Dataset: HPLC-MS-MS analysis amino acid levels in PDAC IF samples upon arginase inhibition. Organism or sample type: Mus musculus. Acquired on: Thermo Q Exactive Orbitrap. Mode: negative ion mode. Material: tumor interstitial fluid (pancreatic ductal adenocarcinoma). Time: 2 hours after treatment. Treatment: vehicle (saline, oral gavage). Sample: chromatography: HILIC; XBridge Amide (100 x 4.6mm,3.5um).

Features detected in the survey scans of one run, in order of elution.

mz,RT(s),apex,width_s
226.8723,385,5.4e4,9
368.9639,385,4.1e4,13
200.0202,386,3.8e5,17
100.0120,386,2.4e5,14
226.9872,386,2.4e5,24
115.0037,386,1.7e5,19
87.0453,386,1.2e5,17
177.0229,386,8.6e4,12
188.0931,386,6.7e4,7
154.0147,386,6.2e4,23
101.0129,386,6.1e4,14
237.0082,386,6.1e4,29
99.0120,386,4.5e4,13
218.0307,386,3.8e4,16
226.9555,386,3.8e4,14
83.0142,388,3.7e5,14
235.9968,388,2.1e5,13
245.0069,388,1.0e5,16
382.0632,388,1.0e5,12
253.0313,388,9.3e4,20
255.0123,388,8.0e4,13
127.0038,388,8.0e4,17
228.9815,388,7.9e4,12
237.9937,388,7.7e4,14
227.0353,388,6.5e4,13
226.9781,388,5.8e4,10
118.0146,388,5.6e4,19
173.0194,388,5.1e4,13
325.0780,388,4.2e4,6
291.0356,388,4.1e4,10
143.0181,388,3.9e4,10
208.9018,388,3.8e4,14
140.9833,388,3.6e4,26
173.0929,388,3.5e4,17
173.0350,388,3.3e4,7
156.9678,388,3.1e4,14
125.9915,388,2.6e4,7
365.0367,389,4.6e5,13
102.0196,389,4.0e5,19
364.0526,389,3.2e5,13
196.9859,389,1.9e5,13
208.9942,389,1.5e5,34
143.0034,389,1.2e5,20
173.0156,389,8.9e4,17
141.0113,389,8.0e4,24
305.0128,389,5.9e4,17
382.0819,389,5.5e4,9
94.0298,389,4.8e4,22
156.9190,389,2.3e4,17
383.0472,391,2.0e5,13
114.9363,391,1.6e5,32
251.0410,391,1.6e5,16
270.9862,391,1.3e5,13
250.0568,391,1.1e5,16
158.1188,391,9.8e4,7
116.9345,391,8.5e4,30
181.0120,391,7.8e4,10
235.0344,391,5.9e4,14
148.0439,391,4.0e4,46
172.9415,391,3.9e4,14
193.0720,391,3.8e4,6
290.9359,391,3.4e4,14
352.9896,391,3.3e4,10
197.0934,391,2.5e4,13
254.0154,392,7.3e5,24
190.0544,392,3.1e5,12
91.0303,392,1.9e5,52
204.1005,392,1.7e5,9
210.9903,392,1.6e5,20
229.0122,392,1.1e5,21
374.9927,392,6.1e4,19
364.0702,392,5.5e4,10
208.0616,392,4.7e4,7
226.8692,392,4.0e4,7
373.0783,392,3.8e4,6
229.0054,392,3.7e4,10
142.0411,392,3.1e4,28
184.0103,392,3.0e4,22
151.0613,393,4.5e5,12
263.0407,393,3.1e5,14
220.1013,393,2.2e5,9
181.0508,393,1.9e5,10
137.1046,393,1.6e5,76
234.9758,393,1.5e5,63
175.0249,393,1.3e5,14
156.9978,393,1.2e5,20
169.8777,393,1.1e5,33
130.0147,393,1.1e5,21
174.0230,393,9.3e4,12
94.9807,393,8.5e4,19
366.0507,393,8.3e4,16
355.0672,393,5.7e4,7
352.9451,393,4.7e4,10
171.8745,393,4.6e4,32
412.9577,393,4.6e4,46
228.0160,393,4.2e4,20
396.9835,393,4.2e4,32
352.0469,393,3.8e4,19
241.2172,393,3.4e4,20
166.9839,393,3.2e4,23
156.9377,393,2.9e4,56
125.0433,393,2.8e4,14
370.0575,393,2.7e4,7
136.0402,393,2.7e4,27
267.1085,395,2.9e5,9
177.0406,395,2.7e5,24
245.0302,395,2.5e5,10
314.9802,395,2.3e5,34
238.9938,395,1.5e5,19
195.0875,395,1.4e5,16
118.0299,395,1.3e5,94
201.1133,395,1.2e5,9
203.0232,395,1.2e5,29
238.0488,395,1.2e5,9
176.0387,395,9.8e4,19
113.0357,395,9.7e4,19
254.9679,395,9.0e4,40
202.0722,395,8.6e4,9
262.0566,395,8.0e4,10
348.0400,395,7.1e4,23
60.0197,395,4.9e4,6
148.0616,395,3.8e4,16
163.0250,395,3.5e4,14
92.0477,395,3.4e4,72
207.0875,395,3.1e4,6
121.0140,395,2.9e4,13
381.0092,395,2.7e4,11
140.9979,395,2.7e4,10
154.0575,395,2.2e4,11
235.9736,396,1.0e5,56
236.9711,396,5.7e4,46
336.9712,396,5.5e4,30
280.0674,396,5.0e4,17
174.9927,396,4.5e4,34
143.9915,396,3.8e4,20
240.0459,396,3.6e4,6
196.9945,396,3.3e4,10
157.0442,396,3.2e4,17
141.0266,396,3.1e4,7
120.0204,396,2.6e4,13
311.0523,398,2.8e5,9
281.0513,398,1.9e5,21
326.1110,398,1.5e5,10
329.0630,398,1.4e5,9
302.0663,398,1.3e5,9
93.0458,398,1.0e5,7
141.0216,398,8.8e4,20
207.0511,398,8.4e4,27
245.0127,398,6.4e4,9
135.0663,398,5.1e4,11
320.9972,398,5.0e4,13
359.0305,398,4.4e4,7
138.0330,398,4.1e4,7
138.9876,398,4.1e4,17
138.0935,398,3.3e4,25
127.0514,398,3.2e4,22
312.9266,398,1.8e4,13
146.0282,399,2.6e5,10
223.0201,399,1.9e5,20
147.0664,399,9.4e4,11
338.0552,399,6.0e4,7
283.0286,399,4.9e4,14
182.0462,399,4.4e4,9
218.9991,399,3.2e4,32
180.0379,399,3.1e4,9
321.0472,399,2.8e4,6
309.0470,399,2.5e4,7
232.9792,399,2.4e4,11
105.9604,399,2.1e4,6
181.0720,399,2.0e4,23
303.0835,401,4.8e5,9
295.0673,401,2.5e5,4
277.0567,401,2.0e5,4
299.0066,401,1.9e5,19
138.0562,401,1.8e5,10
136.0284,401,1.8e5,9
306.0582,401,1.7e5,9
233.0083,401,1.6e5,7
217.0343,401,1.4e5,7
142.9754,401,1.1e5,57
192.9900,401,1.0e5,9
178.0181,401,1.0e5,11
208.9641,401,8.7e4,7
219.0073,401,5.4e4,54
341.0396,401,5.3e4,6
124.0017,401,4.0e4,22
92.0255,401,3.6e4,11
150.0353,401,3.4e4,9
119.0728,401,3.0e4,59
127.0014,402,1.8e5,20
196.0286,402,9.2e4,11
60.0198,402,5.6e4,9
171.0276,402,4.6e4,22
321.1476,402,4.2e4,10
120.0166,402,4.1e4,16
126.0561,402,3.2e4,25
89.0375,402,3.2e4,50
290.9450,402,3.0e4,26
209.0957,402,2.6e4,10
186.1137,403,9.5e4,7
110.0248,403,9.4e4,33
202.0262,403,8.6e4,46
105.0458,403,6.7e4,10
192.0338,403,6.2e4,17
86.0000,403,6.1e4,27
61.0203,403,5.6e4,14
140.9717,403,4.8e4,46
121.0392,403,4.6e4,27
164.0579,403,4.4e4,7
141.0780,403,3.4e4,19
151.0513,403,2.7e4,17
68.9980,403,2.6e4,13
96.9697,405,6.2e5,9
132.9465,405,5.3e5,20
165.8375,405,4.6e5,6
132.8679,405,3.7e5,7
160.8421,405,3.5e5,4
162.8392,405,3.1e5,6
173.0057,405,3.1e5,14
171.0081,405,2.7e5,9
245.0070,405,2.0e5,6
257.8191,405,1.7e5,4
255.8220,405,1.4e5,4
165.0195,405,1.4e5,7
166.8607,405,1.2e5,4
184.8318,405,1.1e5,6
213.0172,405,1.0e5,7
152.8837,405,9.9e4,4
168.8579,405,9.8e4,7
150.8867,405,9.7e4,6
247.0041,405,9.5e4,6
176.9812,405,9.1e4,12
119.9470,405,8.9e4,7
215.0149,405,5.9e4,13
214.9967,405,5.6e4,7
178.9784,405,4.7e4,7
285.1821,405,4.6e4,6
161.0820,405,3.8e4,6
245.0777,405,3.4e4,6
162.8426,406,5.6e5,6
192.9587,406,5.5e5,10
164.8397,406,5.0e5,6
163.8404,406,4.5e5,6
118.9696,406,3.0e5,12
155.9113,406,2.7e5,6
170.9114,406,2.5e5,11
281.0544,406,2.3e5,6
166.8356,406,2.0e5,6
157.9083,406,1.8e5,6
152.9367,406,1.5e5,12
167.8343,406,1.2e5,6
154.9339,406,1.1e5,12
182.8346,406,1.0e5,6
194.9059,406,1.0e5,4
244.0228,406,9.4e4,7
209.9341,406,7.6e4,6
286.9121,406,7.4e4,10
180.8597,406,4.8e4,11
159.9055,406,4.7e4,4
172.9083,406,4.5e4,7
167.0351,406,3.6e4,7
198.9758,406,3.2e4,9
156.9310,406,3.2e4,7
246.0201,406,2.7e4,7
212.9281,406,2.2e4,11
208.9348,408,7.1e5,9
144.8698,408,6.0e5,12
146.8668,408,4.7e5,21
168.9143,408,3.6e5,12
210.9317,408,2.9e5,9
148.8639,408,1.5e5,21
151.0071,408,4.9e4,6
211.9310,408,3.6e4,5
112.8961,409,2.0e5,24
178.0511,409,6.0e4,18
329.9228,409,3.0e4,6
89.0147,409,1.6e4,6
86.0252,411,1.2e5,20
152.0024,411,6.4e4,11
293.0659,412,2.8e4,8
148.0075,414,1.4e5,9
262.0600,414,6.0e4,9
264.0572,414,2.4e4,6
70.0299,414,1.7e4,6
78.9191,416,2.3e4,9
80.9172,416,2.1e4,9
160.0075,416,1.5e4,8
72.9433,417,6.8e5,12
142.9730,417,4.2e5,11
87.9730,417,3.1e5,11
89.9698,417,1.9e5,11
144.9700,417,1.4e5,11
125.9465,417,1.1e5,11
74.9403,417,1.0e5,12
106.9228,417,5.2e4,11
301.9827,417,4.5e4,9
127.9436,417,3.4e4,9
250.9759,417,1.9e4,8
140.9760,419,4.4e5,11
195.9762,419,2.4e5,12
193.9791,419,1.9e5,12
197.9733,419,1.3e5,11
123.9494,419,1.1e5,11
108.9197,419,5.6e4,11
328.4845,419,5.1e4,8
329.4829,419,4.8e4,9
133.0140,419,3.6e4,11
462.9900,419,3.6e4,8
330.4815,419,3.5e4,8
110.9855,419,3.3e4,8
248.9794,419,3.3e4,12
152.9961,419,3.2e4,14
356.9833,419,3.2e4,6
199.9703,419,3.1e4,8
303.9799,419,2.8e4,11
91.9668,419,2.8e4,9
354.9864,419,2.7e4,8
460.9921,419,2.0e4,8
355.9847,419,1.9e4,6
110.9169,419,1.9e4,8
464.9869,419,1.8e4,6
144.0666,420,5.8e5,25
131.0350,420,5.2e5,14
164.0121,420,3.9e5,9
96.9875,420,3.9e5,15
131.0455,420,3.0e5,16
393.2782,420,2.5e5,15
128.0405,420,1.3e5,9
83.0506,420,1.3e5,14
166.0092,420,1.3e5,9
169.0289,420,1.2e5,8
157.0506,420,1.2e5,17
80.9752,420,1.0e5,12
128.0301,420,1.0e5,12
128.0398,420,9.9e4,9
319.2413,420,8.6e4,9
129.0325,420,8.5e4,11
339.2102,420,6.6e4,11
121.0328,420,5.8e4,9
128.0420,420,5.5e4,6
315.2099,420,4.9e4,11
181.0276,420,4.0e4,9
253.0849,420,3.8e4,11
197.0223,420,3.6e4,11
127.9824,420,3.6e4,9
108.0294,420,3.5e4,9
291.2097,420,2.9e4,9
128.0519,420,2.7e4,6
341.2072,420,1.8e4,9
102.0196,422,4.0e5,15
198.9543,422,1.9e5,6
172.0981,422,1.9e5,24
145.0618,422,1.6e5,14
252.9416,422,1.4e5,4
144.0303,422,9.6e4,14
192.0667,422,8.7e4,11
174.9645,422,7.7e4,21
276.9317,422,5.9e4,4
391.9781,422,5.7e4,15
197.9581,422,4.9e4,6
82.9723,422,4.7e4,11
114.0309,423,6.1e5,6
130.9574,423,5.6e5,12
162.8426,423,4.4e5,4
167.9893,423,3.3e5,7
187.0195,423,3.0e5,7
88.0043,423,2.9e5,28
229.0485,423,2.8e5,6
92.0333,423,2.8e5,25
187.0977,423,2.8e5,16
172.9581,423,2.3e5,7
139.9848,423,2.1e5,4
189.0342,423,1.7e5,7
163.0250,423,1.7e5,7
159.0664,423,1.6e5,12
166.8358,423,1.5e5,4
158.0339,423,1.4e5,4
97.0043,423,1.4e5,4
143.0351,423,1.1e5,17
286.9121,423,1.1e5,4
211.9311,423,8.7e4,6
168.8323,423,8.0e4,4
173.0045,425,7.7e5,6
165.8375,425,6.3e5,4
163.8404,425,6.1e5,4
132.9465,425,4.3e5,9
96.9695,425,4.2e5,20
250.9816,425,4.1e5,4
190.0359,425,4.1e5,6
74.0249,425,4.0e5,10
147.0663,425,3.5e5,7
244.0229,425,3.4e5,4
175.0015,425,3.3e5,6
220.9711,425,3.3e5,6
239.0594,425,3.1e5,7
130.0147,425,2.8e5,6
156.0667,425,2.6e5,22
148.9911,425,2.6e5,17
132.9544,425,2.6e5,13
209.9344,425,2.4e5,6
